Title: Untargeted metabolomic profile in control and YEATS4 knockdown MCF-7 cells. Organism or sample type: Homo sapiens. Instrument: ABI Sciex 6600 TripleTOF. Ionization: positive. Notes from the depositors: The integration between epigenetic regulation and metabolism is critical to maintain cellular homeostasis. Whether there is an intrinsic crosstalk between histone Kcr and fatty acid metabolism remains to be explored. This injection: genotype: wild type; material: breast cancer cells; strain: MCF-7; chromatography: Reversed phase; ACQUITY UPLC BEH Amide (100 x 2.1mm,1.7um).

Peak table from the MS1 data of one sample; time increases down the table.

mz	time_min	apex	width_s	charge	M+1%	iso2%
260.170	4.50	2.6e3	6	1	13	-
215.147	4.52	9.8e3	4	-	-	-
72.083	4.52	2.2e3	9	-	-	-
228.077	4.52	1.8e3	3	-	-	-
274.175	4.52	1.4e3	4	-	-	-
214.961	4.53	6.7e3	18	-	-	-
136.066	4.53	5.3e3	12	-	-	-
155.086	4.54	1.9e3	5	-	-	-
172.949	4.54	1.7e3	12	-	-	-
269.123	4.54	1.4e3	3	-	-	-
183.049	4.55	4.3e3	4	-	-	-
547.308	4.55	2.0e3	4	1	44	-
141.070	4.57	6.3e3	3	-	-	-
123.059	4.57	5.7e3	4	-	-	-
295.075	4.57	3.3e3	2	-	-	-
245.980	4.57	2.5e3	5	-	-	-
536.293	4.57	1.4e3	3	1	35	-
321.970	4.58	3.4e3	4	-	-	-
270.020	4.59	1.2e4	3	-	-	-
1143.218	4.59	1.1e4	2	-	-	-
1018.198	4.59	1.1e4	2	-	-	-
387.052	4.59	1.0e4	2	-	-	-
398.046	4.59	9.8e3	4	-	-	-
645.080	4.59	8.5e3	3	-	-	-
253.042	4.59	8.3e3	3	-	-	-
457.549	4.59	8.1e3	3	-	-	-
395.540	4.59	7.8e3	3	-	-	-
520.060	4.59	6.4e3	3	-	-	-
664.056	4.59	6.4e3	4	1	34	34
273.017	4.59	5.6e3	4	1	23	-
914.097	4.59	5.5e3	3	1	34	45
332.530	4.59	4.9e3	3	-	-	-
388.049	4.59	4.8e3	2	-	-	-
648.081	4.59	3.6e3	3	-	-	-
476.525	4.59	2.5e3	3	-	-	-
222.019	4.59	2.3e3	4	-	-	-
165.970	4.59	2.0e3	3	-	-	-
223.998	4.59	1.3e3	3	-	-	-
582.569	4.61	1.2e4	3	1	60	-
205.002	4.61	1.1e4	4	-	-	-
789.076	4.61	7.9e3	4	1	27	34
753.123	4.61	7.5e3	3	-	-	-
539.035	4.61	6.2e3	4	-	-	-
189.024	4.61	4.1e3	4	-	-	-
396.540	4.61	3.7e3	3	-	-	-
1023.146	4.61	3.2e3	3	-	-	-
257.126	4.61	2.9e3	3	-	-	-
507.164	4.61	2.4e3	4	-	-	-
184.079	4.61	2.3e3	3	-	-	-
125.647	4.61	2.3e3	4	-	-	-
718.583	4.61	2.1e3	3	1	62	-
307.006	4.61	2.1e3	3	-	-	-
418.007	4.61	2.0e3	4	-	-	-
575.081	4.61	1.7e3	2	-	-	-
541.033	4.61	1.7e3	4	-	-	-
657.067	4.61	1.7e3	3	-	-	-
632.188	4.61	1.5e3	3	-	-	-
781.091	4.61	1.4e3	5	-	-	-
727.565	4.61	1.4e3	3	-	-	-
269.171	4.62	9.4e3	4	-	-	-
447.254	4.62	3.0e3	3	-	-	-
576.984	4.62	2.7e3	4	-	-	-
686.036	4.62	1.9e3	4	-	-	-
171.082	4.62	1.9e3	3	-	-	-
811.056	4.62	1.7e3	4	-	-	-
702.004	4.62	1.3e3	4	-	-	-
156.082	4.63	4.1e3	4	-	-	-
279.170	4.63	2.8e3	6	-	-	-
435.996	4.63	2.0e3	4	-	-	-
244.118	4.63	1.5e3	3	-	-	-
220.037	4.64	9.1e3	3	-	-	-
175.125	4.64	5.0e3	8	-	-	-
261.144	4.64	4.7e3	4	-	-	-
264.081	4.64	4.1e3	3	-	-	-
77.040	4.64	3.2e3	4	-	-	-
107.052	4.64	3.2e3	6	-	-	-
109.068	4.64	2.5e3	3	-	-	-
288.109	4.64	2.1e3	6	-	-	-
287.124	4.64	2.0e3	3	-	-	-
561.347	4.64	2.0e3	3	-	-	-
753.407	4.64	1.6e3	3	-	-	-
112.089	4.64	1.5e3	4	-	-	-
188.182	4.64	1.3e3	12	-	-	-
406.074	4.65	1.2e4	2	-	-	-
337.121	4.65	1.2e4	3	1	17	-
268.138	4.65	7.3e3	4	-	-	-
284.112	4.65	3.0e3	4	-	-	-
224.992	4.65	2.8e3	3	-	-	-
583.331	4.65	2.3e3	3	-	-	-
246.154	4.65	2.3e3	4	-	-	-
359.137	4.65	2.3e3	5	1	19	-
381.120	4.65	1.5e3	3	-	-	-
390.098	4.65	1.5e3	2	-	-	-
361.154	4.65	1.5e3	4	-	-	-
226.053	4.65	1.4e3	3	-	-	-
327.119	4.65	1.4e3	4	-	-	-
209.027	4.66	1.2e4	3	-	-	-
273.123	4.66	1.1e4	4	-	-	-
342.076	4.66	9.3e3	3	-	-	-
516.081	4.66	5.1e3	3	-	-	-
478.133	4.66	4.2e3	2	-	-	-
293.022	4.66	3.1e3	3	-	-	-
366.178	4.66	2.2e3	4	-	-	-
371.067	4.66	1.9e3	3	-	-	-
399.158	4.66	1.7e3	5	-	-	-
452.085	4.67	8.9e3	3	-	-	-
168.002	4.67	5.8e3	3	-	-	-
299.104	4.67	5.2e3	4	-	-	-
212.047	4.67	4.1e3	3	-	-	-
152.075	4.67	2.3e3	13	-	-	-
423.238	4.67	2.3e3	4	-	-	-
298.056	4.67	1.8e3	5	-	-	-
344.196	4.67	1.3e3	3	-	-	-
440.118	4.67	1.3e3	3	-	-	-
216.062	4.69	1.3e4	9	-	-	-
303.099	4.69	1.2e4	3	-	-	-
401.256	4.69	7.3e3	4	1	21	-
367.097	4.69	5.2e3	3	-	-	-
201.094	4.69	3.9e3	4	-	-	-
246.037	4.69	1.7e3	4	-	-	-
311.035	4.69	1.7e3	3	-	-	-
276.191	4.70	8.2e3	4	-	-	-
197.066	4.70	4.3e3	11	-	-	-
106.053	4.70	3.2e3	3	-	-	-
518.083	4.70	1.9e3	2	-	-	-
363.102	4.70	1.8e3	5	-	-	-
166.091	4.71	1.3e4	6	1	12	-
245.159	4.71	6.1e3	4	1	15	-
180.108	4.71	4.4e3	3	-	-	-
200.054	4.71	3.2e3	9	-	-	-
287.138	4.71	3.0e3	9	-	-	-
314.034	4.71	2.5e3	7	-	-	-
371.096	4.71	1.3e3	7	-	-	-
256.973	4.73	8.4e3	6	-	-	-
357.228	4.73	1.8e3	3	-	-	-
211.083	4.73	1.7e3	9	-	-	-
248.036	4.73	1.5e3	5	-	-	-
238.045	4.74	3.3e3	10	-	-	-
264.063	4.75	1.7e3	7	-	-	-
272.023	4.75	1.7e3	7	-	-	-
328.051	4.75	1.5e3	6	-	-	-
172.948	4.75	1.3e3	6	-	-	-
371.330	4.76	3.0e3	8	-	-	-
180.985	4.76	2.3e3	9	-	-	-
347.204	4.76	2.0e3	8	-	-	-
351.135	4.76	1.8e3	5	-	-	-
252.061	4.76	1.8e3	7	-	-	-
396.041	4.76	1.7e3	6	-	-	-
321.126	4.76	1.5e3	7	-	-	-
414.969	4.76	1.4e3	5	-	-	-
338.982	4.76	1.3e3	7	-	-	-
296.965	4.76	1.3e3	5	-	-	-
226.113	4.77	8.6e3	3	-	-	-
230.078	4.77	7.3e3	5	-	-	-
214.962	4.77	2.9e3	8	-	-	-
60.082	4.77	2.3e3	4	-	-	-
611.209	4.77	1.7e3	6	1	56	-
327.020	4.77	1.4e3	6	-	-	-
465.300	4.77	1.4e3	3	-	-	-
203.508	4.78	1.1e4	4	-	-	-
664.145	4.78	1.6e3	4	-	-	-
151.066	4.78	1.6e3	9	-	-	-
243.179	4.79	1.1e4	4	1	15	-
121.087	4.79	3.2e3	10	-	-	-
202.051	4.79	1.6e3	7	-	-	-
198.984	4.79	1.3e3	7	-	-	-
265.121	4.79	1.3e3	16	-	-	-
141.070	4.80	8.7e3	8	-	-	-
231.106	4.80	3.4e3	3	-	-	-
354.253	4.80	3.0e3	5	-	-	-
250.995	4.80	1.7e3	6	-	-	-
131.085	4.81	1.2e4	3	-	-	-
122.074	4.81	4.4e3	7	-	-	-
130.089	4.81	4.1e3	3	-	-	-
159.000	4.81	3.6e3	4	-	-	-
152.075	4.81	2.7e3	2	-	-	-
254.170	4.81	2.0e3	3	-	-	-
246.154	4.81	1.7e3	3	-	-	-
194.053	4.81	1.4e3	2	-	-	-
278.091	4.81	1.3e3	9	-	-	-
342.254	4.81	1.3e3	5	-	-	-
83.012	4.82	2.6e3	46	-	-	-
373.222	4.82	2.1e3	4	-	-	-
1045.633	4.82	1.9e3	3	1	35	-
285.125	4.83	2.1e3	6	-	-	-
293.090	4.83	1.3e3	5	-	-	-
198.068	4.85	4.4e3	4	1	21	-
269.592	4.85	2.8e3	3	-	-	-
450.171	4.85	2.8e3	5	1	31	-
115.726	4.85	2.7e3	7	-	-	-
253.111	4.85	2.4e3	3	-	-	-
303.081	4.85	2.2e3	7	-	-	-
313.136	4.85	1.8e3	3	-	-	-
634.394	4.85	1.3e3	4	-	-	-
68.051	4.86	1.3e4	8	1	5	-
123.058	4.86	1.0e4	3	-	-	-
406.142	4.86	9.9e3	3	1	23	-
537.176	4.86	5.8e3	3	-	-	-
291.074	4.86	5.6e3	4	1	16	-
326.626	4.86	4.3e3	3	-	-	-
329.115	4.86	4.2e3	4	-	-	-
287.102	4.86	3.4e3	3	-	-	-
335.104	4.86	3.4e3	6	-	-	-
559.158	4.86	3.1e3	3	-	-	-
192.583	4.86	3.1e3	3	-	-	-
390.162	4.86	2.9e3	3	-	-	-
138.056	4.86	2.9e3	5	-	-	-
401.266	4.86	2.8e3	3	-	-	-
81.046	4.86	2.7e3	5	-	-	-
236.029	4.86	2.7e3	5	-	-	-
261.101	4.86	2.6e3	3	-	-	-
386.173	4.86	2.4e3	4	-	-	-
69.859	4.86	2.1e3	7	-	-	-
318.636	4.86	2.0e3	3	-	-	-
428.125	4.86	2.0e3	4	-	-	-
543.182	4.86	1.9e3	3	-	-	-
154.022	4.86	1.9e3	3	-	-	-
195.051	4.86	1.8e3	5	-	-	-
367.063	4.86	1.6e3	5	-	-	-
636.267	4.86	1.5e3	3	-	-	-
98.062	4.86	1.5e3	3	-	-	-
652.242	4.86	1.4e3	3	-	-	-
391.165	4.86	1.3e3	3	-	-	-
351.097	4.86	1.3e3	5	-	-	-
82.055	4.86	1.3e3	33	-	-	-
271.107	4.87	5.1e3	7	1	11	-
422.108	4.87	3.9e3	4	1	28	-
285.121	4.88	1.7e3	4	-	-	-
174.129	4.89	1.0e4	3	-	-	-
172.065	4.89	9.0e3	3	-	-	-
304.162	4.89	7.0e3	3	-	-	-
84.046	4.89	3.8e3	3	-	-	-
171.082	4.89	1.8e3	3	-	-	-
211.077	4.90	8.1e3	5	-	-	-
279.104	4.90	3.1e3	9	-	-	-
481.133	4.90	1.7e3	8	-	-	-
255.154	4.90	1.3e3	4	-	-	-
123.047	4.91	4.9e3	5	-	-	-
366.064	4.91	4.3e3	7	-	-	-
106.089	4.91	1.3e3	6	-	-	-
300.132	4.92	1.1e4	3	1	15	-
110.074	4.92	3.2e3	4	-	-	-
215.146	4.92	3.0e3	5	-	-	-
404.229	4.92	1.6e3	4	-	-	-
156.081	4.93	2.6e3	5	-	-	-
293.074	4.93	1.8e3	3	-	-	-
348.183	4.93	1.4e3	3	-	-	-
102.094	4.94	6.4e3	14	-	-	-
213.130	4.94	4.8e3	3	-	-	-
250.996	4.94	2.0e3	4	-	-	-
375.115	4.94	1.4e3	6	-	-	-
184.079	4.95	3.1e3	6	-	-	-
208.178	4.95	1.9e3	9	1	22	-
275.182	4.95	1.4e3	3	-	-	-
152.075	4.96	1.7e3	6	-	-	-
822.346	4.96	1.5e3	3	2	81	-
169.103	4.96	1.4e3	3	-	-	-
227.148	4.99	2.6e3	3	-	-	-
160.906	5.01	4.5e3	16	-	-	-
876.612	5.01	1.5e3	4	-	-	-
612.235	5.01	1.3e3	3	-	-	-
516.718	5.03	3.5e3	8	-	-	-
350.910	5.03	3.4e3	12	-	-	-
850.384	5.03	1.5e3	4	-	-	-
677.689	5.03	1.5e3	9	-	-	-
252.928	5.03	1.5e3	8	-	-	-
370.769	5.04	5.0e3	8	-	-	-
294.940	5.04	4.8e3	11	-	-	-
286.116	5.04	4.4e3	4	-	-	-
258.002	5.04	4.3e3	6	-	-	-
478.762	5.04	2.6e3	8	-	-	-
515.721	5.04	1.7e3	7	-	-	-
580.721	5.04	1.3e3	8	-	-	-
636.749	5.04	1.3e3	7	-	-	-
845.615	5.04	1.2e3	8	-	-	-
572.766	5.05	8.7e3	5	1	13	-
474.785	5.05	7.2e3	7	1	8	-
96.930	5.05	5.0e3	8	-	-	-
612.706	5.05	4.3e3	6	-	-	-
430.810	5.05	4.3e3	6	-	-	-
278.840	5.05	3.3e3	9	-	-	-
550.699	5.05	3.0e3	7	-	-	-
814.613	5.05	3.0e3	8	1	32	-
864.362	5.05	2.3e3	6	-	-	-
908.629	5.05	2.2e3	6	-	-	-
552.696	5.05	2.1e3	6	-	-	-
748.639	5.05	2.1e3	8	-	-	-
912.600	5.05	2.0e3	7	-	-	-
336.904	5.05	1.7e3	4	-	-	-
278.962	5.05	1.6e3	10	-	-	-
316.932	5.05	1.6e3	4	-	-	-
693.693	5.05	1.6e3	5	-	-	-
848.608	5.05	1.5e3	6	-	-	-
680.683	5.05	1.5e3	6	-	-	-
295.960	5.05	1.5e3	9	-	-	-
844.637	5.05	1.5e3	5	-	-	-
1010.579	5.05	1.5e3	6	-	-	-
594.721	5.05	1.4e3	4	-	-	-
652.643	5.05	1.3e3	9	1	50	-
176.346	5.05	1.3e3	6	-	-	-
345.940	5.05	1.3e3	4	-	-	-
472.804	5.06	1.3e4	5	1	9	-
570.791	5.06	1.2e4	5	-	-	-
428.812	5.06	1.1e4	5	-	-	-
194.004	5.06	1.1e4	4	-	-	-
292.893	5.06	1.1e4	4	-	-	-
510.761	5.06	8.1e3	5	1	8	-
392.923	5.06	7.4e3	6	1	10	24
180.877	5.06	7.3e3	6	-	-	-
194.912	5.06	6.6e3	4	-	-	-
668.769	5.06	6.1e3	4	-	-	-
526.795	5.06	6.0e3	4	-	-	-
608.743	5.06	5.9e3	4	-	-	-
666.787	5.06	5.8e3	3	-	-	-
672.732	5.06	5.7e3	6	1	21	-
670.750	5.06	5.5e3	4	1	16	-
486.856	5.06	5.3e3	4	-	-	-
512.742	5.06	5.0e3	7	1	24	-
810.659	5.06	4.9e3	3	-	-	-
610.724	5.06	4.8e3	5	1	39	-
770.716	5.06	4.6e3	5	1	18	-
808.666	5.06	4.6e3	4	-	-	-
179.988	5.06	4.3e3	3	-	-	-
768.730	5.06	4.3e3	4	1	26	-
708.706	5.06	4.2e3	4	1	36	-
812.634	5.06	4.1e3	6	1	32	60
710.694	5.06	4.1e3	6	1	45	-
584.837	5.06	4.0e3	4	-	-	-
772.698	5.06	4.0e3	4	-	-	-
289.969	5.06	3.9e3	4	-	-	-
626.851	5.06	3.6e3	3	-	-	-
766.749	5.06	3.5e3	4	-	-	-
806.686	5.06	3.4e3	4	1	25	-
706.724	5.06	3.4e3	5	-	-	-
774.675	5.06	3.2e3	4	-	-	-
225.978	5.06	3.0e3	4	-	-	-
566.731	5.06	2.9e3	6	-	-	-
387.951	5.06	2.8e3	3	-	-	-
714.658	5.06	2.8e3	6	-	-	-
628.826	5.06	2.7e3	4	-	-	-
910.616	5.06	2.7e3	5	-	-	-
624.773	5.06	2.5e3	4	-	-	-
488.855	5.06	2.4e3	3	-	-	-
746.656	5.06	2.4e3	5	-	-	-
218.952	5.06	2.3e3	4	-	-	-
968.660	5.06	2.3e3	5	-	-	-
906.659	5.06	2.2e3	5	-	-	-
648.681	5.06	2.2e3	7	-	-	-
630.812	5.06	2.2e3	6	-	-	-
964.696	5.06	2.1e3	4	-	-	-
613.700	5.06	2.1e3	6	-	-	-
238.922	5.06	2.1e3	4	-	-	-
750.635	5.06	2.1e3	5	-	-	-
748.648	5.06	2.0e3	4	-	-	-
966.682	5.06	2.0e3	4	-	-	-
868.694	5.06	2.0e3	4	-	-	-
632.789	5.06	1.9e3	4	-	-	-
970.645	5.06	1.9e3	6	1	35	-
660.709	5.06	1.9e3	4	-	-	-
904.669	5.06	1.9e3	4	-	-	-
388.876	5.06	1.8e3	4	-	-	-
1006.612	5.06	1.8e3	6	-	-	-
1068.625	5.06	1.8e3	5	-	-	-
764.766	5.06	1.7e3	3	-	-	-
1066.640	5.06	1.7e3	5	-	-	-
811.644	5.06	1.7e3	5	-	-	-
533.703	5.06	1.7e3	6	-	-	-
790.686	5.06	1.7e3	3	-	-	-
972.626	5.06	1.6e3	4	-	-	-
196.002	5.06	1.6e3	4	-	-	-
792.668	5.06	1.6e3	4	-	-	-
634.768	5.06	1.6e3	5	-	-	-
866.714	5.06	1.6e3	4	-	-	-
642.720	5.06	1.6e3	4	-	-	-
713.660	5.06	1.6e3	6	-	-	-
870.673	5.06	1.6e3	6	-	-	-
804.705	5.06	1.6e3	4	-	-	-
742.691	5.06	1.5e3	3	-	-	-
841.655	5.06	1.5e3	4	-	-	-
662.694	5.06	1.4e3	5	-	-	-
842.648	5.06	1.4e3	4	-	-	-
643.714	5.06	1.4e3	4	-	-	-
640.726	5.06	1.4e3	7	-	-	-
1070.609	5.06	1.4e3	6	-	-	-
741.695	5.06	1.4e3	4	-	-	-
722.754	5.06	1.4e3	4	-	-	-
156.047	5.06	1.4e3	8	-	-	-
911.605	5.06	1.4e3	5	-	-	-
663.674	5.06	1.4e3	6	-	-	-
744.662	5.06	1.4e3	6	-	-	-
208.021	5.06	1.4e3	6	-	-	-
942.610	5.06	1.4e3	4	-	-	-
761.666	5.06	1.4e3	4	-	-	-
317.127	5.06	1.4e3	24	-	-	-
1106.582	5.06	1.4e3	3	-	-	-
944.596	5.06	1.3e3	7	-	-	-
593.729	5.06	1.3e3	4	-	-	-
694.684	5.06	1.3e3	6	-	-	-
690.724	5.06	1.3e3	3	-	-	-
692.704	5.06	1.3e3	4	-	-	-
